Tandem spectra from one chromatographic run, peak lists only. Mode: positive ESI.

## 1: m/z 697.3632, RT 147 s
323.2922,100
680.4855,99
679.7002,99
612.9772,86
340.0847,84
653.6568,53
677.7288,47
599.1800,45
637.8998,43
324.2534,40
687.8815,35
601.5007,33
671.0949,29
676.0049,28
596.9114,24
625.9708,24
648.8682,23
607.8669,22
661.9188,22
638.7985,21
567.3857,19
611.9794,18

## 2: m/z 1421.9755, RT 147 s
1371.3904,100

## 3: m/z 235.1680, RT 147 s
217.1914,100
193.0645,31
207.0834,22
149.0990,18
95.1189,16
179.0074,16
143.0492,12
135.0812,12
218.0672,12
123.1448,8
163.1147,6
160.9816,6
191.9564,6
147.0157,6
150.9960,6
121.0726,6
141.1361,6
207.9864,4
191.2354,4
193.9556,3
81.1128,2

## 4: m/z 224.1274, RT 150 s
207.0835,100
206.1185,57
182.9241,13
208.0645,9
182.0485,8
196.0980,8
143.9800,7
164.9887,6
189.0417,6
140.0318,5
148.0570,4
167.0587,4
142.0464,4
156.1143,4
59.9145,3

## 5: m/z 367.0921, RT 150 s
308.9670,100
349.1768,74
340.1275,37
331.2843,28
350.1618,19
287.0081,11
267.1105,8
323.2593,6
324.9516,6
285.1891,6
310.0884,6
278.8427,5
305.1258,5
255.1497,5
297.3413,5
293.2429,4
246.2645,4
128.8513,4
265.8325,4
307.8998,3
303.8512,3
209.1706,3

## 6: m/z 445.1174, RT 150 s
429.1607,100
426.9812,16
341.0898,11
428.0706,10
401.0454,7
384.9877,6
389.1656,4
346.9753,4
382.8983,4
423.3255,3
289.1298,3
387.0793,3
436.8949,3
418.7820,2
430.0310,2
402.8757,2
364.8623,2

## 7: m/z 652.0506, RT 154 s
449.0400,100
369.0437,29
643.1774,19
633.8799,16
635.5623,14
646.1274,13
554.2330,11
328.0989,10
461.2607,8
567.2887,8
546.2919,7
529.9438,7
552.4460,7
634.8278,6
490.9053,6
589.7784,5
591.8619,5
607.9497,5
346.2072,4
581.8188,4
300.9080,3
483.3472,3

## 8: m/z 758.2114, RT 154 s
503.1697,100
429.1191,67
281.0234,54
739.4126,42
730.3995,32
698.9457,30
341.0368,22
740.8111,21
698.2709,20
221.0470,15
733.1017,13
225.0830,13
618.7700,13
549.1117,13
573.7129,12
709.9011,12
551.0243,11
394.2001,11
672.8948,10
678.7403,10
660.0779,10
324.9417,9

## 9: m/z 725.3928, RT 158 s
708.1301,100
628.0383,36
665.1842,21
692.2913,20
707.2137,19
627.1621,18
425.3903,15
588.0513,14
654.7968,13
543.4441,12
664.0844,12
596.1158,11
665.9597,11
408.8511,11
581.0463,10
606.2602,9
624.9226,9
562.1844,9
597.4377,8
648.9436,8
644.8835,8
576.4529,7

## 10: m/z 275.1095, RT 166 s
258.0947,100
154.0654,45
229.1252,22
257.1948,14
212.0391,9
186.1077,8
241.2249,6
240.1230,4
169.0979,4
230.1490,3
171.1696,3
224.1243,3
131.9528,2

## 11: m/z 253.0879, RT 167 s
235.1372,100
207.1489,29
102.9836,10
193.0475,9
133.1268,8
217.2498,6
211.1161,6
147.1025,6
195.1727,5
175.0652,4
236.1826,4
197.2091,4
165.1127,3
225.2050,3
177.1317,3
151.0795,2
121.1379,2

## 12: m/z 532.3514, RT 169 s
375.1708,100
431.2329,86
487.2957,31
532.3536,5
319.1078,4

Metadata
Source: Homo sapiens
MS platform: LTQ Orbitrap Velos
Preparation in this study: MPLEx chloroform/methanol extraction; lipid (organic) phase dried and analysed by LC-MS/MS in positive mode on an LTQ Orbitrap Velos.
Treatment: MERS-CoV expressing RFP infection
Method: lipidomics, positive mode
Time: 7 hours
Material: Calu-3 2B4 cells
Title: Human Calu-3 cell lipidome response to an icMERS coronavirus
